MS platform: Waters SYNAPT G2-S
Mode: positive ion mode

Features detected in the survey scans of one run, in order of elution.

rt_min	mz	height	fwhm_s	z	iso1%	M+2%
8.66	125.000	7.3e3	10	-	-	-
8.66	840.525	6.8e3	12	1	56	55
8.66	599.501	6.2e3	12	1	49	-
8.66	761.403	6.2e3	12	-	-	-
8.66	918.543	5.8e3	12	1	59	-
8.66	504.344	5.8e3	12	-	-	-
8.66	98.984	4.8e3	14	-	-	-
8.66	579.533	4.5e3	8	-	-	-
8.66	399.770	4.1e3	8	-	-	-
8.66	321.210	3.8e3	8	-	-	-
8.66	894.581	3.5e3	10	-	-	-
8.66	912.526	3.3e3	8	-	-	-
8.69	760.585	9.6e6	10	1	46	12
8.69	761.650	2.9e4	8	-	-	-
8.69	761.926	2.6e4	12	-	-	-
8.69	763.044	1.0e4	10	2	93	-
8.69	783.637	1.0e4	15	1	42	-
8.72	520.509	1.5e5	11	1	37	7
8.72	264.269	3.1e4	11	1	20	-
8.76	560.501	1.0e5	9	1	38	-
8.76	576.475	5.1e4	9	1	38	-
8.76	760.701	4.4e4	17	-	-	-
8.76	768.554	1.6e4	11	-	-	-
8.76	538.520	1.0e4	9	-	-	-
8.76	547.472	4.4e3	32	-	-	-
8.76	627.534	3.9e3	17	-	-	-
8.80	905.696	5.0e3	24	-	-	-
8.84	792.554	1.1e5	9	1	49	14
8.84	651.534	1.7e4	9	1	46	-
8.87	832.583	6.1e5	10	1	48	13
8.87	848.557	2.4e5	10	1	48	-
8.87	810.551	4.9e4	12	1	73	-
8.87	773.509	3.2e4	10	1	50	14
8.87	900.570	3.2e4	10	1	54	-
8.87	811.685	1.8e4	6	-	-	-
8.87	812.064	1.6e4	6	-	-	-
8.87	810.800	1.5e4	8	-	-	-
8.87	812.349	1.5e4	8	-	-	-
8.87	789.483	1.4e4	10	1	49	-
8.87	810.959	1.2e4	8	-	-	-
8.87	812.135	1.2e4	6	-	-	-
8.87	814.578	9.3e3	8	-	-	-
8.87	916.546	8.4e3	10	1	92	-
8.87	815.542	6.8e3	9	-	-	-
8.87	810.854	6.0e3	8	-	-	-
8.87	1004.628	5.6e3	8	-	-	-
8.87	894.553	4.9e3	10	-	-	-
8.87	890.541	4.5e3	8	-	-	-
8.87	506.360	4.4e3	10	-	-	-
8.87	811.451	4.2e3	10	-	-	-
8.91	810.601	5.4e6	10	1	51	13
8.91	786.601	9.1e5	12	1	47	12
8.91	808.582	9.3e4	15	1	47	-
8.91	649.516	1.0e4	10	1	49	-
8.91	840.575	7.0e3	14	1	57	-
8.91	892.542	5.1e3	17	1	63	-
8.94	605.550	9.9e4	12	1	42	10
8.94	824.556	3.7e4	17	1	47	19
8.94	865.581	3.8e3	12	-	-	-
8.98	887.561	9.2e3	10	1	53	-
8.98	858.598	5.8e3	10	1	72	-
8.98	809.652	5.1e3	12	-	-	-
8.98	882.605	3.5e3	12	-	-	-
8.98	909.550	3.3e3	12	-	-	-
9.01	836.615	5.0e4	10	1	57	16
9.01	874.574	4.0e3	10	-	-	-
9.01	587.465	3.7e3	23	-	-	-
9.04	603.439	5.0e3	24	1	47	-
9.08	685.435	1.5e4	17	-	-	-
9.11	733.621	1.1e4	13	1	48	-
9.11	505.383	3.6e3	23	-	-	-
9.16	748.584	5.9e3	17	1	42	-
9.16	546.525	4.5e3	9	-	-	-
9.23	808.582	1.9e5	12	1	47	-
9.23	786.551	5.0e4	10	1	61	-
9.23	824.556	4.2e4	22	1	48	21
9.23	787.986	1.1e4	10	-	-	-
9.23	749.510	1.1e4	19	1	51	-
9.23	788.046	9.6e3	10	-	-	-
9.23	876.570	6.4e3	23	1	64	-
9.23	788.265	4.5e3	10	-	-	-
9.26	786.600	5.1e6	12	1	47	13
9.26	515.413	3.8e6	12	1	32	9
9.26	537.395	1.8e6	12	1	32	9
9.26	553.368	8.3e5	12	1	31	16
9.26	329.214	5.9e5	8	1	18	6
9.26	532.439	4.1e5	10	1	32	10
9.26	143.016	3.6e5	8	1	7	4
9.26	718.538	9.2e4	10	1	42	11
9.26	347.225	5.7e4	8	1	21	-
9.26	161.027	3.5e4	8	-	-	-
9.26	184.073	3.4e4	10	-	-	-
9.26	787.069	1.7e4	8	-	-	-
9.26	577.518	1.7e4	12	1	43	-
9.26	115.021	1.4e4	8	-	-	-
9.26	516.510	1.4e4	8	-	-	-
9.26	55.018	1.3e4	10	-	-	-
9.26	89.006	1.3e4	8	-	-	-
9.26	560.469	1.1e4	12	1	31	-
9.26	588.465	5.9e3	14	-	-	-
9.26	577.334	5.0e3	8	-	-	-
9.26	389.272	4.6e3	8	-	-	-
9.26	546.455	4.4e3	12	-	-	-
9.26	125.000	4.4e3	8	-	-	-
9.26	506.361	4.1e3	10	-	-	-
9.26	870.552	4.1e3	10	-	-	-
9.26	301.219	3.8e3	10	-	-	-
9.26	788.477	3.6e3	19	-	-	-
9.26	616.534	3.6e3	8	-	-	-
9.26	602.481	3.2e3	10	-	-	-
9.30	786.718	9.1e4	12	1	37	-
9.30	668.618	1.9e4	79	1	45	13
9.30	588.501	1.2e4	12	1	45	-
9.30	1051.800	9.2e3	10	-	-	-
9.30	631.566	7.2e3	8	1	50	-
9.30	559.450	5.8e3	12	-	-	-
9.30	740.519	5.1e3	10	1	52	-
9.30	574.486	4.6e3	12	1	51	-
9.30	731.423	4.0e3	14	-	-	-
9.30	538.432	3.4e3	10	-	-	-
9.33	791.561	1.4e4	10	-	-	-
9.33	1199.842	4.7e3	14	-	-	-
9.43	685.435	5.0e4	13	1	48	14
9.43	701.409	3.6e4	11	1	45	17
9.43	707.490	1.1e4	13	-	-	-
9.43	708.495	9.6e3	21	1	35	-
9.43	759.522	7.0e3	13	1	57	-
9.43	766.551	6.1e3	11	1	64	-
9.43	722.504	4.0e3	29	-	-	-
9.43	773.539	3.9e3	15	-	-	-
9.43	999.552	3.6e3	28	-	-	-
9.48	663.454	3.4e5	11	1	44	11
9.48	439.203	6.8e4	11	1	26	-
9.48	495.266	6.2e4	13	1	30	7
9.48	607.391	2.0e4	13	1	63	-
9.48	736.542	1.7e4	13	1	56	22
9.48	551.329	1.3e4	15	1	38	-
9.48	680.481	1.2e4	11	-	-	-
9.48	383.141	1.0e4	11	-	-	-
9.48	775.553	9.2e3	13	1	53	-
9.48	327.078	7.1e3	11	-	-	-
9.48	857.482	6.9e3	11	-	-	-
9.48	731.491	5.7e3	13	-	-	-
9.51	768.554	3.5e6	11	1	46	12
9.51	627.535	4.0e5	11	1	43	10
9.51	790.536	2.2e5	11	1	47	13
9.51	341.305	1.8e5	9	1	21	2
9.51	806.508	4.5e4	11	1	52	21
9.51	812.518	3.7e4	11	1	50	-
9.51	828.493	1.9e4	11	1	51	-
9.51	269.226	1.1e4	9	-	-	-
9.51	747.494	8.8e3	11	-	-	-
9.51	330.279	8.7e3	9	-	-	-
9.51	844.466	7.4e3	9	-	-	-
9.51	787.529	6.9e3	11	2	72	-
9.51	745.622	5.7e3	11	-	-	-
9.51	395.315	5.5e3	9	-	-	-
9.51	343.263	5.3e3	9	-	-	-
9.51	339.289	4.8e3	11	-	-	-
9.51	708.510	4.5e3	17	-	-	-
9.51	798.599	4.3e3	9	-	-	-
9.51	718.576	3.9e3	9	-	-	-
9.51	547.474	3.4e3	13	-	-	-
9.51	834.597	3.2e3	17	-	-	-
9.55	744.554	2.4e4	11	1	46	13
9.55	605.550	1.2e4	19	1	45	-
9.55	537.535	1.1e4	19	1	47	-
9.55	587.464	3.4e3	56	-	-	-
9.58	794.569	1.3e4	10	1	57	-
9.58	603.439	3.7e3	73	-	-	-
9.58	604.540	3.3e3	13	-	-	-
9.62	540.535	1.0e4	10	-	-	-
9.62	562.516	9.1e3	10	-	-	-
9.62	559.517	6.2e3	27	1	44	-
9.62	578.491	4.7e3	10	-	-	-
9.62	748.584	3.8e3	8	-	-	-
9.72	744.587	3.7e3	11	-	-	-
9.75	661.499	4.0e3	136	-	-	-
9.83	655.471	6.9e3	13	1	43	-
9.87	720.590	8.7e3	11	-	-	-
9.87	639.496	5.6e3	13	-	-	-
9.90	744.554	2.4e5	11	1	43	11
9.90	603.535	4.8e4	11	1	40	-
9.90	766.536	2.4e4	11	1	44	-
9.90	694.634	1.5e4	81	-	-	-
9.90	788.518	5.9e3	11	-	-	-
9.90	752.560	3.8e3	10	-	-	-
9.94	834.599	1.2e5	10	1	52	-
9.94	836.615	1.2e5	10	1	47	14
9.94	850.572	6.6e4	10	1	52	22
9.94	774.601	4.1e4	12	1	48	14
9.94	858.598	1.3e4	10	1	49	-
9.94	775.526	8.5e3	10	1	42	-
9.94	902.586	7.8e3	10	1	57	-
9.94	874.572	7.0e3	14	1	55	-
9.94	184.073	5.9e3	10	-	-	-
9.94	814.074	5.8e3	86	-	-	-
9.94	791.499	5.1e3	12	-	-	-
9.94	796.583	4.8e3	12	-	-	-
9.94	776.562	4.8e3	15	-	-	-
9.97	812.616	1.4e6	10	1	49	13
10.00	708.498	4.4e3	15	-	-	-
10.04	746.605	8.4e3	17	1	50	-
10.04	695.637	7.6e3	74	1	29	-
10.19	629.456	4.8e3	57	1	56	-
10.32	679.470	2.1e4	14	1	50	-
10.32	663.496	1.3e4	14	1	48	16
10.32	658.540	4.7e3	12	-	-	-
10.39	602.442	3.6e3	213	-	-	-
10.43	796.620	4.0e3	13	-	-	-
10.58	794.568	1.5e4	10	1	52	-
10.61	770.567	2.7e4	12	1	49	15
10.61	629.550	5.5e3	10	-	-	-
10.61	705.485	3.3e3	10	-	-	-
10.64	800.614	3.4e3	12	-	-	-
10.68	551.411	9.3e3	12	1	39	-
10.68	567.383	5.0e3	8	-	-	-
10.68	529.428	4.7e3	8	-	-	-
10.71	752.558	9.0e3	11	1	63	-
10.75	684.203	1.3e4	77	1	66	58
10.78	860.614	4.1e3	11	1	64	-
10.83	812.616	1.1e5	11	1	51	15
10.83	838.631	3.7e4	13	1	56	17
10.83	569.367	9.4e3	13	-	-	-
10.83	835.593	7.8e3	17	1	36	-
10.83	850.571	5.7e3	11	1	65	-
10.83	585.341	5.6e3	9	-	-	-
10.83	547.385	3.8e3	9	-	-	-
10.86	834.598	8.8e3	15	-	-	-
10.86	523.472	7.6e3	13	1	35	-
10.90	785.653	2.4e4	13	1	47	14
10.90	563.464	7.7e3	15	1	42	-
10.93	550.628	2.2e5	71	1	40	9
10.93	759.637	4.2e4	17	1	51	13
10.93	781.621	5.5e3	12	1	44	-
10.93	687.202	3.3e3	79	-	-	-
10.93	656.535	3.2e3	100	-	-	-
11.03	762.600	4.0e4	12	1	51	12
11.03	784.580	4.5e3	12	-	-	-
11.07	565.359	3.5e3	8	-	-	-
11.22	605.454	2.9e4	13	1	39	-
11.22	589.480	2.4e4	13	1	40	-
11.22	549.488	2.2e4	15	1	42	-
11.22	655.470	1.7e4	15	1	47	27
11.22	639.495	1.5e4	15	1	42	-
11.22	313.274	8.3e3	23	1	27	-
11.22	617.513	4.1e3	15	-	-	-
11.32	811.669	8.2e4	14	1	53	16
11.32	849.625	4.0e3	8	-	-	-
11.35	833.649	1.1e4	14	1	50	-
11.39	788.616	1.2e6	13	1	47	12
11.39	810.598	9.1e4	13	1	49	15
11.39	826.572	4.4e4	13	1	51	21
11.39	785.653	3.0e4	13	1	49	15
11.39	184.073	6.1e3	13	-	-	-
11.39	751.524	6.0e3	15	1	61	-
11.39	878.586	5.9e3	13	-	-	-
11.46	665.510	3.7e3	9	-	-	-
11.54	796.586	6.4e3	13	1	65	-
11.57	588.533	3.6e4	10	1	42	9
11.57	548.540	2.7e4	12	1	46	-
11.57	770.567	1.1e4	11	1	37	-
11.57	264.269	5.4e3	10	-	-	-
11.57	719.445	3.4e3	211	-	-	-
11.60	604.506	2.0e4	12	1	42	17
11.74	667.451	3.3e3	81	-	-	-
11.81	814.631	1.7e4	15	1	53	-
11.86	610.540	4.5e3	11	-	-	-
11.86	705.510	4.1e3	77	-	-	-
11.89	631.470	2.6e4	17	1	44	20
11.89	615.496	2.2e4	15	1	43	14
11.89	575.503	1.4e4	15	1	41	-
11.89	337.273	3.4e3	19	-	-	-
11.99	607.438	3.4e3	19	-	-	-
11.99	560.503	3.2e3	83	-	-	-
12.18	746.569	1.8e4	13	1	49	-
12.18	605.550	3.9e3	11	-	-	-
12.21	657.485	1.6e4	21	1	48	-
12.21	696.649	1.3e4	64	1	49	13
12.21	641.512	1.2e4	25	-	-	-
12.21	679.431	3.7e3	19	-	-	-
12.21	636.557	3.5e3	29	-	-	-
12.25	602.522	3.3e3	21	-	-	-
12.28	543.444	4.4e3	12	-	-	-
12.28	602.441	3.3e3	47	-	-	-
12.31	565.426	1.1e4	12	-	-	-
12.31	581.401	4.4e3	12	-	-	-
12.42	799.669	8.4e3	15	1	55	-
12.42	665.509	5.0e3	15	-	-	-
12.57	773.653	6.6e3	15	1	50	-
12.57	813.685	3.2e3	13	-	-	-
13.09	799.668	8.7e3	15	-	-	-
